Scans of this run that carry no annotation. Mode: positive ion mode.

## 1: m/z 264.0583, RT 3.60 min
219.064/100.0,191.070/36.9,220.068/22.0,235.060/11.5,245.044/8.9,221.044/7.5,192.073/6.6,264.058/3.9,149.059/3.4,203.033/3.4,217.049/3.3,221.070/2.4,236.063/2.4,246.047/2.2.

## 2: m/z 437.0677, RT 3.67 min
316.072/100.0,287.069/38.4,315.064/38.3,299.069/31.7,437.068/18.2,317.076/16.3,288.074/7.3,300.072/4.0,120.080/2.5,289.084/1.3,259.075/1.3.

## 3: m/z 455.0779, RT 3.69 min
287.069/100.0,315.064/75.1,316.071/42.9,288.074/16.7,333.074/10.7,317.076/5.3,259.074/3.9,307.059/3.9,437.067/2.6,455.079/2.3,303.064/2.2,305.080/2.0,334.079/1.3,289.048/1.3.

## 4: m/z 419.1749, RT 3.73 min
419.173/100.0,362.104/40.5,378.049/28.0,363.111/15.6,401.189/4.6,273.075/4.0,345.016/3.1,332.112/3.1,360.039/2.3,377.042/1.9,400.175/1.8,336.040/1.8,336.003/1.4,324.102/1.2.

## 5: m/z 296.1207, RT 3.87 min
259.095/100.0,241.085/77.6,277.106/54.6,217.085/54.5,203.106/45.6,231.101/31.8,260.100/28.6,242.088/21.9,193.049/19.2,205.085/19.1,278.110/17.6,213.091/16.9,218.089/13.2,69.033/13.2.

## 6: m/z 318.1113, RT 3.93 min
272.080/100.0,290.090/25.8,295.095/14.1,254.069/12.9,148.075/6.7,273.083/6.4,236.057/3.9,259.130/3.8,277.085/3.2,229.074/2.7,276.068/2.3,211.064/2.3,259.041/1.8,273.145/1.6.

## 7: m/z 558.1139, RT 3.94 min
365.058/100.0,411.063/57.0,383.068/37.8,136.061/34.5,337.063/19.9,495.106/14.2,467.111/13.0,366.061/10.0,207.098/9.7,439.117/8.7,177.088/8.4,163.072/7.4,496.109/7.2,412.067/6.4.

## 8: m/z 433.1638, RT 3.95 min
272.080/100.0,433.163/79.2,290.090/28.5,254.069/13.4,295.096/8.6,273.082/7.2,198.112/5.7,392.065/5.2,236.057/4.3,229.074/4.2,378.049/3.1,206.054/3.0,211.064/2.9,220.094/1.8.

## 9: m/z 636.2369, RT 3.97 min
636.237/100.0,457.143/65.3,439.133/14.8,278.049/14.0,458.146/11.1,442.083/6.9,180.101/5.6,456.149/5.4,124.039/4.1,472.130/3.0,440.136/2.8,401.080/2.4,138.091/2.3,471.124/2.1.

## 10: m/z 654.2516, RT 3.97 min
457.144/100.0,278.049/20.9,458.146/16.2,439.133/8.9,456.149/6.3,636.238/5.8,180.101/3.6,362.070/3.1,442.084/2.8,401.080/2.3,415.133/2.1,400.073/2.0,279.051/1.9,296.060/1.6.

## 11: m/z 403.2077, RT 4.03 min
403.208/100.0,263.161/70.8,358.127/26.6,86.096/10.5,386.122/7.5,264.164/6.6,301.033/5.0,151.038/4.9,200.091/4.8,319.044/4.4,191.070/3.2,149.059/2.1,245.044/1.8,155.068/1.7.

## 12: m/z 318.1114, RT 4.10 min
272.080/100.0,290.090/28.1,295.096/13.3,254.069/13.0,273.083/6.8,236.058/3.8,229.074/2.8,277.085/2.8,291.093/1.8,211.061/1.7,313.106/1.5,299.054/1.4,296.099/1.2,299.090/1.1.

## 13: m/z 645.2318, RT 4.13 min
392.065/100.0,448.128/81.8,336.003/18.1,449.130/9.7,393.068/9.4,345.016/7.3,374.055/4.9,350.055/3.1,278.981/2.3,334.994/2.2,419.090/1.6,337.006/1.4,391.062/1.4,180.101/1.3.

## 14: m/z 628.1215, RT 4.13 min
445.069/100.0,427.058/50.2,370.037/14.4,446.071/12.6,381.053/8.1,342.042/7.9,428.061/6.2,326.046/4.5,298.051/4.3,399.062/3.7,419.175/3.2,314.048/3.1,273.075/2.3,282.074/2.2.

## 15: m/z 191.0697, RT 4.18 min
191.070/100.0,174.054/18.9.

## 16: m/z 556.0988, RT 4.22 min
427.058/100.0,445.069/24.9,326.046/20.4,138.000/20.3,273.075/19.2,337.081/13.6,463.058/13.3,428.061/12.3,218.081/10.3,437.078/10.2,272.066/8.6,383.086/7.4,419.068/6.7,348.073/6.0.

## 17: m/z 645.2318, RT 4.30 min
392.065/100.0,448.128/92.8,336.003/17.0,449.131/10.3,393.068/8.7,345.016/6.3,374.055/4.3,350.055/2.8,334.995/2.5,278.982/2.2,419.089/2.0,557.040/1.7,391.060/1.7,280.050/1.3.

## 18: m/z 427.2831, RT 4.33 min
267.174/100.0,85.065/99.0,427.277/65.1,113.059/64.2,285.184/59.0,409.272/37.9,297.220/30.2,249.163/27.6,67.054/21.5,391.261/20.2,209.132/19.6,295.205/16.3,287.161/14.1,225.140/14.0.

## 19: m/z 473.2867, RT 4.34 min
95.085/100.0,289.071/98.0,433.164/93.3,437.267/91.0,121.101/84.3,281.153/79.9,111.080/77.9,109.101/70.3,86.096/67.8,237.127/67.4,455.280/66.9,272.082/65.7,97.064/65.0,93.070/63.2.

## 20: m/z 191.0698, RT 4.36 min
191.070/100.0,174.054/17.0.

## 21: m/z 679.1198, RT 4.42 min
302.047/100.0,445.068/71.2,179.106/42.3,427.058/34.5,161.096/32.8,274.052/29.1,123.044/28.9,270.075/28.7,343.026/26.6,586.078/22.9,271.083/17.3,326.047/15.3,476.078/13.0,221.062/12.2.

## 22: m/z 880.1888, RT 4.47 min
392.065/100.0,448.128/91.3,336.003/14.9,683.083/12.7,449.131/11.8,393.068/11.4,564.063/7.8,508.001/7.2,345.016/6.5,374.055/4.3,665.073/3.1,582.075/2.9,606.059/2.5,350.055/2.4.

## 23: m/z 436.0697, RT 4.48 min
417.058/100.0,316.045/64.4,378.047/56.7,360.036/49.6,418.060/30.2,332.041/23.3,314.032/23.3,371.053/20.7,389.063/20.3,436.070/18.6,317.047/16.3,379.049/15.5,361.037/13.7,315.048/8.6.

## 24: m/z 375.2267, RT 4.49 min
358.037/100.0,220.132/72.6,375.226/44.4,208.133/43.4,312.031/36.1,284.037/14.2,256.042/10.3,120.057/6.2,221.136/6.2,252.010/5.8,330.042/4.6,330.169/3.6,285.021/3.2,209.136/3.0.

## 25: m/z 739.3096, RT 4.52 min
293.082/100.0,419.149/68.6,739.310/53.5,267.031/38.3,375.087/33.9,393.098/32.8,401.139/32.3,362.116/32.0,251.036/20.5,259.077/17.9,542.231/15.2,243.083/13.8,383.129/13.3,442.166/11.6.

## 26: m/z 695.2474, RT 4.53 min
393.098/100.0,375.087/91.7,267.031/88.5,695.248/63.3,357.077/19.4,329.082/18.7,235.041/16.6,394.101/12.7,376.091/11.6,416.114/11.6,253.051/7.7,268.034/7.0,555.201/6.5,515.133/5.4.

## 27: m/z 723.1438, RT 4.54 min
445.069/100.0,427.058/37.7,377.126/20.1,270.076/14.9,446.072/14.2,370.037/11.8,359.115/10.0,237.079/9.1,583.292/7.8,326.046/6.8,342.042/6.2,428.061/6.1,298.051/6.0,579.116/5.5.

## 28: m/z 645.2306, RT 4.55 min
392.065/100.0,448.128/87.2,336.003/17.3,449.131/10.6,393.068/9.6,345.015/6.8,374.055/4.8,350.054/3.0,278.981/2.1,334.995/2.1,419.088/1.7,280.049/1.3,391.060/1.3,363.026/1.3.

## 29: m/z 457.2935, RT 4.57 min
263.142/100.0,99.080/98.3,227.142/98.3,265.158/83.4,239.143/82.6,237.127/78.2,121.101/76.6,439.236/75.1,281.153/74.9,81.070/68.9,209.132/68.5,173.096/66.7,421.235/64.9,69.070/64.5.

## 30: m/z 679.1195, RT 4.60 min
445.069/100.0,270.075/52.8,179.106/50.8,377.126/47.3,427.058/42.9,271.083/35.6,319.153/23.3,302.047/22.2,359.115/20.1,509.109/19.7,343.025/15.3,237.079/13.9,161.096/13.9,259.041/13.5.

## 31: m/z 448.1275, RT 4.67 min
392.065/100.0,448.132/50.4,329.066/23.9,345.061/23.4,336.003/22.5,328.064/18.1,301.071/18.1,300.068/18.0,344.057/17.7,327.049/13.2,393.068/12.9,384.090/12.4,345.016/10.9,338.084/10.7.

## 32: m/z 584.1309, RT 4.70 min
491.089/100.0,509.100/84.6,492.093/14.9,510.103/11.8,376.128/10.7,165.088/5.3,567.187/5.1,195.099/5.0,402.107/4.7,463.102/4.4,177.088/4.1,298.071/3.2,207.098/3.2,448.084/3.2.

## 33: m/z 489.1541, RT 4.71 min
392.065/100.0,448.128/68.8,336.003/20.5,393.068/11.0,345.016/10.4,449.131/9.8,374.055/5.5,391.057/4.3,350.055/4.1,334.995/3.6,278.981/3.4,419.089/2.1,180.101/2.0,293.992/1.9.

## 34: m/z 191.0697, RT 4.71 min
191.070/100.0,174.054/11.3.

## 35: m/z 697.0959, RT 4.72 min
697.099/100.0,481.985/74.1,633.098/53.2,499.995/51.2,231.064/50.1,679.088/44.8,331.026/44.4,456.006/41.5,453.990/34.1,259.060/33.7,445.069/32.4,578.078/29.0,412.963/25.0,485.980/24.2.

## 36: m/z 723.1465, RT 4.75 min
445.068/100.0,427.058/68.2,446.072/13.6,270.076/13.0,326.046/13.0,370.037/12.3,428.061/9.5,302.047/6.8,381.053/6.1,342.042/6.0,298.051/5.9,305.047/5.4,337.081/4.7,525.071/3.9.

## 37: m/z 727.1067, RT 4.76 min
651.094/100.0,428.011/87.8,453.990/66.1,633.084/58.4,695.083/58.4,467.969/47.0,485.980/41.4,364.219/30.8,447.069/28.6,448.070/26.6,551.054/24.5,652.099/24.1,363.216/24.0,498.987/23.1.

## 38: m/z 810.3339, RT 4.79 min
613.231/100.0,416.127/79.7,473.184/63.8,391.070/50.6,392.070/31.2,307.013/30.5,276.080/29.8,398.116/29.7,294.090/27.3,274.064/26.2,614.234/23.9,335.007/16.7,448.128/13.5,417.130/12.6.

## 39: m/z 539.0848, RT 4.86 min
539.085/100.0,483.023/61.9,378.002/10.9,482.015/6.6,484.026/6.5,191.070/5.9,427.011/4.9,379.009/4.8,413.018/4.2,217.049/4.1,362.007/3.8,521.047/3.5,474.088/3.3,492.099/3.1.

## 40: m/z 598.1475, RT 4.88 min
505.105/100.0,523.115/71.5,506.108/13.8,524.118/10.1,243.064/4.3,298.070/2.3,421.047/2.0,477.110/2.0,271.059/1.8,282.075/1.7,97.065/1.5,449.043/1.5,275.055/1.2,425.042/1.1.

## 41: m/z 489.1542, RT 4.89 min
392.065/100.0,448.127/64.3,336.003/21.5,393.068/11.6,345.015/10.2,449.131/9.6,374.055/5.4,350.054/3.9,391.057/3.7,278.982/3.5,334.994/3.4,74.096/2.1,180.101/2.0,419.089/2.0.

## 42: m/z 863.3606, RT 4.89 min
392.065/100.0,448.128/91.6,336.003/14.2,622.231/13.1,604.221/13.0,449.131/11.4,393.068/10.4,666.257/10.4,469.153/10.0,576.226/8.0,394.043/5.2,425.127/5.0,345.015/4.9,561.209/3.6.

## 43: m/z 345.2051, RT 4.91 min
147.116/100.0,345.202/95.1,327.194/89.7,145.101/83.3,123.044/79.6,141.054/65.8,95.049/65.8,187.148/55.2,159.116/47.3,309.184/42.7,287.163/41.7,328.062/38.8,121.101/37.1,107.085/37.0.

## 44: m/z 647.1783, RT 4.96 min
445.068/100.0,427.058/62.2,393.068/18.2,449.130/15.3,370.036/14.7,392.065/12.7,446.072/12.0,342.042/8.5,428.061/8.2,381.053/7.8,448.128/7.3,326.047/5.0,298.051/4.7,336.002/3.9.

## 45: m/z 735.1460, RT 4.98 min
259.042/100.0,270.075/100.0,445.068/73.6,276.068/71.1,271.083/59.2,302.047/44.0,231.047/43.0,591.114/38.2,427.058/33.5,285.021/23.5,274.052/16.7,446.073/14.8,642.103/14.6,624.093/12.4.

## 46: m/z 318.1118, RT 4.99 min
272.080/100.0,285.039/32.9,290.090/30.2,295.096/25.5,286.042/15.4,254.069/10.9,273.083/6.3,277.087/4.9,287.054/4.7,236.057/4.2,229.074/3.3,313.106/3.1,301.085/2.5,278.050/2.4.

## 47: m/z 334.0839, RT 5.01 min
293.057/100.0,270.042/64.8,288.052/64.8,334.083/33.6,311.068/22.8,257.080/13.6,60.045/10.3,158.973/9.6,294.060/9.0,252.030/7.1,289.055/5.1,176.984/5.1,316.283/4.8,271.044/4.3.

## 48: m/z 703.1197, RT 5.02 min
270.075/100.0,445.069/91.2,302.047/69.0,427.058/57.8,259.041/51.6,271.083/42.2,276.068/39.8,301.015/36.4,337.081/32.4,582.082/32.3,610.076/29.3,584.095/25.0,285.020/24.3,326.044/22.1.

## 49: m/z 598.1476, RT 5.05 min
505.105/100.0,523.115/60.4,243.064/18.1,506.108/15.6,524.118/9.2,271.059/8.7,477.110/3.4,563.118/3.0,449.042/2.3,317.010/2.2,298.072/1.9,275.054/1.7,97.064/1.7,425.044/1.6.

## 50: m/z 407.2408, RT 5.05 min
249.147/100.0,123.044/91.1,407.247/87.4,231.137/82.4,109.101/73.1,329.210/63.9,390.096/58.0,189.163/55.1,311.199/54.1,81.070/48.6,213.127/48.3,119.085/45.0,389.232/40.3,133.101/38.7.

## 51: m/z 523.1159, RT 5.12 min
505.105/100.0,523.116/59.4,506.107/17.1,233.044/6.4,477.110/5.2,314.047/4.8,376.047/4.6,97.065/4.1,193.049/4.0,179.033/3.6,407.030/3.0,205.049/3.0,449.043/2.9,358.037/2.8.

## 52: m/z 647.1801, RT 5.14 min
393.068/100.0,449.130/93.6,445.068/86.1,392.065/71.9,448.128/43.5,427.058/43.0,450.132/22.3,394.070/19.6,336.003/18.4,337.006/14.2,446.071/11.1,370.036/11.1,381.052/6.2,346.018/6.1.

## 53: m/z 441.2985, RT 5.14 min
111.117/100.0,441.303/81.1,69.070/49.2,71.085/35.1,387.268/30.5,121.101/26.2,99.080/24.0,423.251/23.7,81.070/23.6,139.111/23.5,267.174/23.5,173.096/21.5,95.085/20.5,405.240/20.0.

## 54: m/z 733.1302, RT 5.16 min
596.099/100.0,614.108/64.6,325.015/53.1,315.031/43.3,640.088/41.7,282.075/36.8,271.083/35.8,622.077/33.1,270.076/31.3,595.090/28.6,632.119/26.8,563.120/26.3,568.104/25.5,594.084/23.0.

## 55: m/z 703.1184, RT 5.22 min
445.068/100.0,427.058/37.8,446.071/14.2,370.036/12.8,270.076/10.5,301.015/7.3,342.042/7.0,381.053/6.8,577.098/6.0,298.051/5.0,428.061/5.0,282.075/5.0,610.075/4.0,302.047/4.0.

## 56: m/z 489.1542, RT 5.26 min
392.065/100.0,448.127/68.3,336.003/21.7,393.068/12.6,449.130/10.5,345.015/10.4,374.055/5.5,350.054/4.1,278.981/3.8,334.994/3.3,391.057/2.9,180.101/2.2,293.992/2.0,280.049/1.9.

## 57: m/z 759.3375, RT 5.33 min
417.157/100.0,759.337/46.4,277.110/42.7,399.146/31.5,440.173/18.6,259.100/17.0,418.160/14.0,295.121/13.2,435.168/6.3,300.126/6.0,353.141/5.4,400.149/4.7,381.136/4.5,278.114/3.6.

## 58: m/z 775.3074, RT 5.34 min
275.072/100.0,433.129/76.8,775.308/55.0,229.067/45.8,415.118/34.5,397.107/20.9,456.145/19.8,414.111/16.1,434.133/16.0,369.113/15.2,276.075/14.0,274.064/13.6,396.100/13.3,371.129/11.1.

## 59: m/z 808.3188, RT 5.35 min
611.215/100.0,391.070/35.3,396.100/29.2,392.069/19.5,612.219/19.2,307.013/17.7,335.007/11.7,121.101/11.4,593.205/11.1,448.132/10.1,414.111/9.9,352.111/9.7,445.068/8.7,419.173/8.3.

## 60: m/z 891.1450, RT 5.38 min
446.075/100.0,445.068/83.4,428.065/61.4,427.058/35.5,370.036/11.9,447.079/10.3,297.044/9.9,342.042/6.4,326.046/6.2,429.068/5.8,381.052/5.7,325.039/4.9,298.050/4.5,382.060/4.0.

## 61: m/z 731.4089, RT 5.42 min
385.197/100.0,369.202/63.4,245.150/26.0,229.156/17.8,163.036/14.9,386.201/12.1,370.206/9.2,282.075/3.4,246.154/2.3,314.047/2.1,610.078/2.0,383.182/1.9,612.093/1.8,713.102/1.6.

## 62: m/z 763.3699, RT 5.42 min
419.173/100.0,279.126/90.4,763.366/65.4,401.163/42.8,297.136/33.1,417.134/31.2,442.189/28.3,309.077/18.3,277.087/16.6,420.176/15.3,302.142/14.2,435.145/10.8,261.115/9.6,229.067/9.0.

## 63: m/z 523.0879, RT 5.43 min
523.091/100.0,467.028/58.7,505.105/21.5,362.007/12.7,468.031/7.8,411.013/7.3,466.020/6.0,363.014/5.1,345.004/4.5,397.024/4.0,428.017/4.0,346.012/3.8,424.010/3.2,506.107/3.1.

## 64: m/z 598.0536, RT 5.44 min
598.054/100.0,391.070/10.4,307.013/8.0,392.075/5.3,555.034/4.7,335.007/4.4,580.067/3.1,243.063/2.5,345.004/2.5,363.015/1.9,363.075/1.8,271.060/1.5,579.226/1.4,279.126/1.4.

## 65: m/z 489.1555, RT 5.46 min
392.065/100.0,448.127/70.8,336.003/21.3,393.068/11.5,449.130/10.9,345.015/10.4,374.055/5.7,350.054/4.2,278.981/3.8,334.994/3.5,391.057/3.0,180.101/2.1,419.089/2.0,293.992/1.9.

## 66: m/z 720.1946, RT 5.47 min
523.091/100.0,467.028/41.8,524.094/17.3,445.068/16.3,446.072/15.7,703.119/10.7,427.058/10.6,428.063/10.3,392.065/8.1,270.075/6.3,468.030/5.9,448.127/5.7,362.007/5.3,271.082/5.3.

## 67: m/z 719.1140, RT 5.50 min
445.069/100.0,427.058/57.9,523.091/46.1,446.072/32.4,326.046/21.8,270.076/21.7,467.028/20.4,428.062/14.5,302.047/14.4,317.010/13.7,337.081/12.1,598.078/10.3,447.069/9.6,271.083/9.1.

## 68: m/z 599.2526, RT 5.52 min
391.070/100.0,307.013/74.4,599.252/67.7,335.007/41.7,392.076/37.6,432.096/19.2,363.075/17.5,384.137/15.5,459.205/14.7,581.241/12.6,429.195/10.6,402.147/8.6,374.067/5.9,308.016/5.7.

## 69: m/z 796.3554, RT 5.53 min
599.252/100.0,391.070/93.8,307.013/48.7,392.074/39.9,335.008/29.9,600.255/23.5,363.075/13.7,432.096/13.0,384.137/12.5,459.205/11.6,581.241/10.5,429.194/10.0,448.128/9.9,409.080/8.0.

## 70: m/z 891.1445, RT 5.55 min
446.076/100.0,445.068/71.9,428.065/58.1,427.058/34.3,447.079/11.1,370.037/9.8,297.044/8.4,429.069/6.9,326.046/5.5,381.053/5.0,342.042/4.9,325.039/4.1,298.051/3.8,382.060/3.6.

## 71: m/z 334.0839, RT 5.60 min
293.057/100.0,288.052/69.8,270.042/64.4,334.083/38.9,301.085/27.4,311.068/25.2,158.973/9.6,294.060/9.4,257.080/9.0,302.088/8.8,289.052/7.6,252.030/6.4,293.992/5.3,176.984/5.0.

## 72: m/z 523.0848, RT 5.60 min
505.105/100.0,467.028/99.0,362.007/19.7,506.108/13.7,468.031/12.0,411.013/12.0,477.110/9.6,466.020/8.6,314.047/8.2,363.014/7.0,203.070/6.5,459.098/6.5,345.004/6.4,346.012/6.1.

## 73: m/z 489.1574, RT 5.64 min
392.065/100.0,448.127/72.5,336.003/22.4,393.068/11.0,345.015/9.7,449.130/9.7,374.055/5.7,350.055/4.0,278.982/3.8,334.994/3.5,391.056/2.1,293.992/2.1,180.101/2.0,419.089/2.0.

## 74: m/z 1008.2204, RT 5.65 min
811.116/100.0,812.119/26.9,565.064/11.4,497.075/9.1,392.065/7.5,536.063/6.5,448.128/6.3,509.003/5.1,413.017/4.2,537.069/4.1,498.082/4.1,793.105/4.0,614.011/3.1,441.013/2.9.

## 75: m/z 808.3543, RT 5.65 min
392.065/100.0,448.128/94.8,611.251/33.6,449.130/15.5,406.093/14.2,336.003/13.1,393.068/12.9,419.174/12.0,612.255/8.0,457.189/5.7,316.283/5.4,345.015/5.0,420.174/4.5,374.056/4.5.

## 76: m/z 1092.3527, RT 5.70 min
392.065/100.0,448.127/99.0,336.003/17.5,449.130/10.9,393.068/9.0,345.015/7.2,374.055/4.5,350.054/2.8,334.994/2.5,278.982/2.1,419.088/2.0,390.069/1.9,446.132/1.8,391.068/1.5.

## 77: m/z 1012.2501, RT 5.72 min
509.075/100.0,616.366/92.9,392.065/60.9,419.174/53.5,522.083/52.3,523.090/50.7,448.128/47.0,481.081/43.7,453.013/41.0,494.089/40.2,771.157/38.4,797.137/37.7,617.369/26.8,539.086/26.7.

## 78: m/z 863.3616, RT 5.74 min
392.065/100.0,448.128/98.3,449.131/21.1,393.068/17.7,336.003/14.6,311.044/10.2,345.016/5.8,119.085/5.0,374.055/3.8,312.048/2.4,350.055/2.3,334.995/2.2,419.090/2.1,337.006/2.0.

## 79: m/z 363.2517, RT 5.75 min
123.044/100.0,363.254/94.2,95.049/67.7,81.070/54.4,109.101/47.6,155.070/46.3,95.085/41.8,235.132/34.9,313.215/34.1,209.190/28.0,203.106/25.7,85.065/24.6,107.085/23.2,345.243/21.7.

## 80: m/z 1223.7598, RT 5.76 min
616.365/100.0,630.380/57.0,617.368/16.7,631.383/9.7,360.224/2.7,588.372/2.1,662.318/2.1,602.387/1.4,663.320/1.2.

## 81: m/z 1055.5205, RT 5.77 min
448.127/100.0,392.065/84.3,336.003/10.9,449.130/10.0,1055.520/6.9,393.068/6.5,345.015/3.7,374.055/3.3,662.318/2.2,858.415/2.2,859.420/2.1,390.069/1.9,446.132/1.8,350.054/1.7.

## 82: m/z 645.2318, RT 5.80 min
448.128/100.0,392.065/95.8,336.003/16.9,449.130/13.4,393.068/10.1,345.015/6.4,374.055/4.7,350.055/2.5,278.982/2.2,334.994/1.9,419.089/1.7,363.026/1.2,280.049/1.2,180.101/1.2.

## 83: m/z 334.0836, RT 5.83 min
293.057/100.0,288.052/68.1,270.042/64.2,334.083/35.2,311.068/24.4,158.973/9.5,257.080/9.4,294.060/7.7,252.030/7.2,289.054/6.4,176.984/4.8,271.044/4.4,293.992/3.0,81.070/2.5.

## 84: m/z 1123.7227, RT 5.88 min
630.380/100.0,516.328/35.9,220.094/24.7,319.223/18.8,631.384/15.5,517.331/4.6,602.387/2.1,320.226/1.5,318.299/1.3,221.097/1.1.

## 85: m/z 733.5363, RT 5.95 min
318.299/100.0,60.044/67.7,319.302/21.6,300.289/20.9,282.278/17.4,301.292/4.4,283.282/3.6,270.278/2.7,264.268/2.2,95.085/2.1,74.060/1.8,56.050/1.7,252.268/1.7,81.070/1.6.

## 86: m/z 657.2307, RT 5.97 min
392.065/100.0,448.128/92.2,60.045/17.5,318.299/16.5,319.303/14.2,336.003/13.0,449.131/12.4,393.068/10.7,460.128/5.6,230.095/5.3,345.015/5.0,374.055/3.9,608.065/3.9,300.289/3.7.

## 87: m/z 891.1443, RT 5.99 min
446.076/100.0,445.069/90.2,428.066/65.5,427.058/40.5,270.075/11.7,447.079/11.6,370.036/11.3,392.065/8.8,297.045/8.8,448.127/8.1,413.042/7.9,429.069/6.8,326.046/6.6,342.042/5.8.

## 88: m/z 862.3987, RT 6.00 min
318.299/100.0,60.044/63.8,300.289/22.9,282.278/20.7,392.065/15.2,448.128/11.6,319.303/11.1,449.131/3.7,393.068/2.9,283.282/2.7,95.085/2.6,252.268/2.6,301.292/2.5,264.268/2.5.

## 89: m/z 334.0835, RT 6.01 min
293.057/100.0,288.052/69.0,270.042/63.9,334.083/41.5,311.068/23.4,149.059/9.3,257.080/9.0,294.060/8.9,158.974/8.4,150.063/8.4,252.030/7.0,109.101/5.8,289.054/5.7,271.044/4.7.

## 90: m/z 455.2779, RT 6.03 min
135.116/100.0,455.275/66.5,95.085/39.2,107.085/38.8,161.132/37.9,81.070/37.5,121.101/37.0,437.265/34.1,179.143/32.0,113.096/28.7,69.070/27.3,123.116/25.9,83.085/25.7,137.132/24.8.

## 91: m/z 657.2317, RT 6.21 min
392.065/100.0,448.127/93.0,336.003/13.9,449.130/12.7,393.068/10.9,345.015/5.3,460.128/5.0,374.055/3.8,657.232/3.4,350.054/1.9,419.088/1.9,334.994/1.7,461.133/1.7,391.061/1.6.

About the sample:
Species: Alternaria
Mass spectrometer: Q Exactive
Study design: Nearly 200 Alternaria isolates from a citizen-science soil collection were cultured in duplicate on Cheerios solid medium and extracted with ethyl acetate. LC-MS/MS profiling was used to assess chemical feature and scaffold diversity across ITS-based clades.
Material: fungal culture extract
Time: 3 weeks
Extract: ethyl acetate
Method: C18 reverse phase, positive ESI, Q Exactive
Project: Chemical and Genetic Fungal Diversity
Keywords: LCMS, ALTERNARIA
